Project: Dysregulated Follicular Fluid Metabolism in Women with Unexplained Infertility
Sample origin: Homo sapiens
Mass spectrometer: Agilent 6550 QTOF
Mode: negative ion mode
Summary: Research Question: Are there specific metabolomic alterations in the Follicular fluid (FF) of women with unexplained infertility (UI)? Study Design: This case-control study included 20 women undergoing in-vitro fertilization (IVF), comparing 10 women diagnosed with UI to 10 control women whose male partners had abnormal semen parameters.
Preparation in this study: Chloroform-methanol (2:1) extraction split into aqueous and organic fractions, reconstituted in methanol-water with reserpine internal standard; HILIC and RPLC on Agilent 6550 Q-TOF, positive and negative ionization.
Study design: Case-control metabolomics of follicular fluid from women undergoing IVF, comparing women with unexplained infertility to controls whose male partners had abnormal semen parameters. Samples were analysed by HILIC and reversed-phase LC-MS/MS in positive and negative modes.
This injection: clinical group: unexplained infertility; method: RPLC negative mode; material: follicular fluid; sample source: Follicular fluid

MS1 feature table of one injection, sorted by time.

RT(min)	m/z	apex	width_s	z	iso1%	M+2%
12.94	441.000	6.2e3	283	-	-	-
12.94	423.002	6.1e3	294	-	-	-
12.94	334.996	5.8e3	285	-	-	-
12.94	270.981	4.7e3	57	-	-	-
12.94	625.012	4.5e3	301	-	-	-
12.94	703.017	4.2e3	290	-	-	-
12.94	735.019	3.9e3	301	-	-	-
12.95	417.000	6.4e3	288	-	-	-
12.95	373.000	6.2e3	288	-	-	-
12.95	332.997	5.9e3	264	-	-	-
12.95	619.013	5.2e3	297	-	-	-
12.95	605.009	5.1e3	292	-	-	-
12.95	573.009	4.6e3	282	-	-	-
12.95	535.007	4.5e3	297	-	-	-
12.95	655.013	4.5e3	299	-	-	-
12.95	697.017	4.2e3	296	-	-	-
12.95	851.024	3.6e3	296	-	-	-
12.99	396.999	6.7e3	283	-	-	-
12.99	378.997	6.3e3	288	-	-	-
12.99	268.993	5.9e3	281	-	-	-
12.99	371.000	4.9e3	281	-	-	-
12.99	258.995	4.7e3	50	-	-	-
12.99	186.998	4.6e3	268	-	-	-
12.99	801.022	4.3e3	291	-	-	-
13.04	254.988	9.1e3	269	-	-	-
13.04	360.997	6.0e3	288	-	-	-
13.04	437.003	5.8e3	280	-	-	-
13.04	435.001	5.5e3	291	-	-	-
13.04	467.002	5.1e3	301	-	-	-
13.04	260.996	4.8e3	268	-	-	-
13.04	497.006	4.6e3	297	-	-	-
13.04	539.007	4.5e3	296	-	-	-
13.04	695.014	4.2e3	301	-	-	-
13.04	245.002	4.2e3	70	-	-	-
13.04	190.994	4.0e3	275	-	-	-
13.10	763.020	3.8e3	301	-	-	-
13.15	421.004	5.4e3	280	-	-	-
13.15	531.003	5.2e3	309	-	-	-
13.15	364.998	5.0e3	252	-	-	-
13.15	725.018	4.0e3	306	-	-	-
13.15	741.019	3.9e3	300	-	-	-
13.17	569.010	4.7e3	296	-	-	-
13.17	621.012	4.3e3	299	-	-	-
13.17	807.023	3.7e3	306	-	-	-
13.28	392.997	6.1e3	281	-	-	-
13.28	447.003	5.1e3	297	-	-	-
13.28	256.994	3.9e3	45	-	-	-
13.31	389.001	5.5e3	282	-	-	-
13.31	613.012	4.3e3	309	-	-	-
13.31	271.001	3.7e3	33	-	-	-
13.38	451.004	6.5e3	283	-	-	-
13.38	377.085	5.9e3	265	-	-	-
13.38	344.997	5.7e3	277	-	-	-
13.38	587.010	5.4e3	299	-	-	-
13.38	270.982	4.7e3	33	-	-	-
13.38	745.016	4.0e3	282	-	-	-
13.38	747.020	3.7e3	304	-	-	-
13.46	549.007	4.7e3	300	-	-	-
13.46	142.992	4.0e3	264	-	-	-
13.51	220.986	6.8e3	269	-	-	-
13.51	244.985	5.3e3	73	-	-	-
13.51	403.000	5.3e3	288	-	-	-
13.55	314.994	6.4e3	126	-	-	-
13.55	519.008	5.0e3	296	-	-	-
13.63	336.997	6.3e3	281	-	-	-
13.63	366.996	5.7e3	276	-	-	-
13.63	214.994	5.3e3	281	-	-	-
13.63	272.997	5.0e3	281	-	-	-
13.63	783.022	3.9e3	306	-	-	-
13.69	407.000	5.7e3	282	-	-	-
13.69	553.009	4.6e3	293	-	-	-
13.69	527.008	4.6e3	301	-	-	-
13.69	575.010	4.6e3	301	-	-	-
13.71	278.991	6.2e3	156	-	-	-
13.71	449.001	5.6e3	290	-	-	-
13.71	637.012	4.8e3	296	-	-	-
13.71	705.017	4.1e3	301	-	-	-
13.78	517.006	4.7e3	293	-	-	-
13.78	140.995	4.4e3	276	-	-	-
13.82	346.998	5.5e3	282	-	-	-
13.82	547.009	4.9e3	296	-	-	-
13.82	459.003	4.8e3	288	-	-	-
13.82	645.012	4.3e3	306	-	-	-
13.82	781.019	3.6e3	299	-	-	-
13.82	765.021	3.6e3	297	-	-	-
13.84	376.997	5.5e3	283	-	-	-
13.84	154.992	4.9e3	266	-	-	-
13.84	751.019	4.2e3	296	-	-	-
13.86	583.256	6.8e3	262	-	-	-
13.90	489.004	5.3e3	293	-	-	-
13.90	443.001	5.2e3	283	-	-	-
13.90	224.997	4.8e3	273	-	-	-
13.97	228.991	7.2e3	279	-	-	-
13.97	523.005	5.2e3	294	-	-	-
13.97	485.004	4.9e3	286	-	-	-
13.97	581.006	4.5e3	304	-	-	-
14.00	429.000	5.4e3	300	-	-	-
14.05	282.982	6.3e3	152	-	-	-
14.05	394.999	5.7e3	281	-	-	-
14.05	515.008	4.8e3	288	-	-	-
14.05	567.008	4.6e3	296	-	-	-
14.05	312.999	4.4e3	185	-	-	-
14.05	593.011	4.3e3	301	-	-	-
14.05	689.016	4.1e3	293	-	-	-
14.05	271.000	3.6e3	167	-	-	-
14.07	304.991	7.8e3	156	-	-	-
14.07	290.993	5.7e3	36	-	-	-
14.07	463.005	5.4e3	279	-	-	-
14.07	410.999	5.3e3	297	-	-	-
14.07	681.013	4.2e3	277	-	-	-
14.07	202.994	4.2e3	288	-	-	-
14.07	727.019	3.8e3	301	-	-	-
14.14	572.501	8.9e3	265	-	-	-
14.14	384.999	5.4e3	292	-	-	-
14.14	417.071	5.2e3	241	-	-	-
14.14	493.003	5.0e3	301	-	-	-
14.20	455.003	6.4e3	284	-	-	-
14.20	495.006	5.4e3	297	-	-	-
14.20	198.996	3.8e3	273	-	-	-
14.23	591.010	4.6e3	301	-	-	-
14.23	270.990	3.9e3	44	-	-	-
14.28	244.985	5.5e3	27	-	-	-
14.28	252.993	5.0e3	277	-	-	-
14.35	675.015	4.1e3	296	-	-	-
14.35	815.024	3.7e3	292	-	-	-
14.38	356.997	7.0e3	279	-	-	-
14.38	283.000	5.5e3	151	-	-	-
14.44	358.997	6.7e3	271	-	-	-
14.44	326.996	5.6e3	271	-	-	-
14.44	290.987	5.3e3	58	-	-	-
14.56	322.998	7.0e3	281	-	-	-
14.56	328.994	4.9e3	296	-	-	-
14.60	491.002	5.6e3	275	-	-	-
14.67	600.532	9.2e3	260	-	-	-
14.67	533.009	5.4e3	296	-	-	-
14.67	320.995	4.7e3	148	-	-	-
14.67	721.018	4.0e3	304	-	-	-
14.67	731.016	3.7e3	299	-	-	-
14.71	306.996	6.1e3	277	-	-	-
14.71	348.997	5.7e3	282	-	-	-
14.71	246.998	5.5e3	287	-	-	-
14.71	529.007	5.0e3	297	-	-	-
14.71	509.005	4.9e3	294	-	-	-
14.76	445.004	5.1e3	290	-	-	-
14.76	737.018	4.2e3	257	-	-	-
14.76	755.018	3.8e3	301	-	-	-
14.87	258.995	4.9e3	208	-	-	-
14.87	499.005	4.8e3	306	-	-	-
14.90	627.559	4.9e3	258	-	-	-
14.96	282.982	6.3e3	34	-	-	-
14.96	232.985	5.7e3	216	-	-	-
14.96	283.000	5.4e3	34	-	-	-
14.96	244.991	5.2e3	78	-	-	-
14.96	471.004	5.1e3	285	-	-	-
14.96	427.001	4.9e3	285	-	-	-
14.96	262.993	4.8e3	19	-	-	-
14.96	182.988	4.5e3	273	-	-	-
14.96	627.014	4.4e3	304	-	-	-
14.96	274.996	4.3e3	275	-	-	-
14.96	767.022	3.6e3	296	-	-	-
15.03	507.005	5.3e3	296	-	-	-
15.03	579.011	4.6e3	288	-	-	-
15.03	521.007	4.6e3	282	-	-	-
15.03	603.011	4.3e3	297	-	-	-
15.07	399.000	5.8e3	297	-	-	-
15.07	597.012	4.9e3	268	-	-	-
15.07	667.017	3.9e3	301	-	-	-
15.07	777.021	3.6e3	299	-	-	-
15.08	599.529	2.2e4	262	-	-	-
15.08	282.988	7.1e3	77	-	-	-
15.08	401.002	6.6e3	281	-	-	-
15.08	236.993	5.9e3	280	-	-	-
15.08	583.012	4.9e3	296	-	-	-
15.08	226.995	4.8e3	271	-	-	-
15.10	314.994	5.7e3	144	-	-	-
15.10	661.014	4.5e3	301	-	-	-
15.10	687.015	4.4e3	296	-	-	-
15.10	715.019	3.9e3	297	-	-	-
15.10	771.020	3.7e3	299	-	-	-
15.23	290.994	5.3e3	51	-	-	-
15.23	268.800	5.2e3	211	-	-	-
15.23	753.019	3.9e3	299	-	-	-
15.33	733.019	4.2e3	296	-	-	-
15.40	284.997	5.4e3	285	-	-	-
15.40	679.016	4.4e3	296	-	-	-
15.47	439.003	5.6e3	294	-	-	-
15.65	154.870	4.2e3	152	-	-	-
15.68	152.875	4.5e3	122	-	-	-
15.68	793.021	3.8e3	297	-	-	-
15.68	749.019	3.7e3	268	-	-	-
15.75	233.002	4.0e3	277	-	-	-
15.82	116.995	1.1e4	277	-	-	-
15.82	659.014	4.4e3	304	-	-	-
15.82	312.999	4.4e3	89	-	-	-
15.89	380.996	6.8e3	296	-	-	-
15.89	479.004	4.9e3	309	-	-	-
16.01	262.783	5.6e3	208	-	-	-
16.01	465.005	5.2e3	285	-	-	-
16.01	607.011	4.6e3	304	-	-	-
16.01	210.999	3.9e3	283	-	-	-
